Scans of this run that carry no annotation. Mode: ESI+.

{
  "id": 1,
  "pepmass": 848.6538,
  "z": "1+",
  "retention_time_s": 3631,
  "ions": [[124.9997, 1], [184.0731, 38], [185.0768, 1], [848.6568, 100]]
}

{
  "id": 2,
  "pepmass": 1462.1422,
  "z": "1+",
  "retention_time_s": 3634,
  "ions": [[339.2334, 13], [392.3874, 69], [393.3560, 29], [590.6652, 20], [730.8965, 91], [731.7020, 100], [732.7178, 41], [954.9280, 25], [981.9738, 67], [982.9501, 34]]
}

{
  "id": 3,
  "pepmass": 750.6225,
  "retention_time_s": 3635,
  "ions": [[183.9811, 100], [184.9573, 25], [185.9519, 9], [707.6069, 3], [750.6130, 10]]
}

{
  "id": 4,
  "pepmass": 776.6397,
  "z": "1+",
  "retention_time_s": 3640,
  "ions": [[184.0253, 100], [184.9752, 20], [185.9868, 4], [652.6777, 18], [733.5582, 3], [776.6349, 8]]
}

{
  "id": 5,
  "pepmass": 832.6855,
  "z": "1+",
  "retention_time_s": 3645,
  "ions": [[183.9896, 33], [418.2892, 29], [446.3285, 44], [447.3462, 64], [448.3674, 45], [633.6418, 38], [647.7016, 29], [691.6303, 100], [773.5912, 51], [814.7029, 40]]
}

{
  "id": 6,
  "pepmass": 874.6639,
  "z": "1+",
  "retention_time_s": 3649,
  "ions": [[184.0415, 100], [492.4631, 17], [564.5519, 4], [590.2653, 4], [689.8419, 26], [733.7460, 5], [773.6958, 4], [814.5868, 44], [815.6778, 11], [856.8493, 6]]
}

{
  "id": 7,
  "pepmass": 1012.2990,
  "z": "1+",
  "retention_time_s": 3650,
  "ions": [[91.9175, 49], [154.9859, 53], [291.0669, 48], [388.0300, 100], [487.8095, 47], [543.2842, 49], [598.6230, 55], [764.9980, 51], [899.4840, 56], [900.4547, 91]]
}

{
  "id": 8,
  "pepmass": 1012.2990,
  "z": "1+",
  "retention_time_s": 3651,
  "ions": [[280.9904, 33], [341.0480, 19], [355.0797, 67], [371.1207, 16], [429.0745, 92], [445.1421, 19], [503.1353, 100], [956.6473, 35], [963.2407, 92], [977.4245, 27]]
}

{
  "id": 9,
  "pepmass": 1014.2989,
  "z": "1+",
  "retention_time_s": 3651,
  "ions": [[355.1840, 22], [357.1440, 22], [429.2598, 57], [430.1271, 46], [431.1776, 50], [503.1913, 60], [505.2541, 38], [964.5118, 27], [965.3785, 100], [979.2543, 30]]
}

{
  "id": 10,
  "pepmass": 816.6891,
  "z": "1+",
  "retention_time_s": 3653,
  "ions": [[124.9997, 4], [184.0731, 100], [185.0767, 32], [186.0775, 21], [187.0808, 2]]
}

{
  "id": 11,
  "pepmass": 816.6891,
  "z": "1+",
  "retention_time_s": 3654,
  "ions": [[183.9919, 100], [184.9796, 37], [185.9744, 23], [631.6637, 8], [675.5992, 3], [757.5901, 8], [773.5884, 8], [798.7365, 31], [799.7231, 2], [807.2073, 4]]
}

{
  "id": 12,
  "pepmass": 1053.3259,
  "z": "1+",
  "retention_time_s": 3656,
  "ions": [[388.0842, 16], [506.4149, 21], [864.9283, 21], [965.2213, 16], [980.6478, 17], [993.8792, 22], [1009.8712, 36], [1017.5978, 65], [1035.0924, 47], [1036.0143, 100]]
}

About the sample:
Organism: Homo sapiens
Mass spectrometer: LTQ Orbitrap Velos
Preparation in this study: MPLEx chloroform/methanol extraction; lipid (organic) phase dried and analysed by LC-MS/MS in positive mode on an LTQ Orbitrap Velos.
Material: Calu-3 2B4 cells
Time: 3 hours
Treatment: MERS-CoV delta35 mutant infection
Method: lipidomics, positive mode
Study: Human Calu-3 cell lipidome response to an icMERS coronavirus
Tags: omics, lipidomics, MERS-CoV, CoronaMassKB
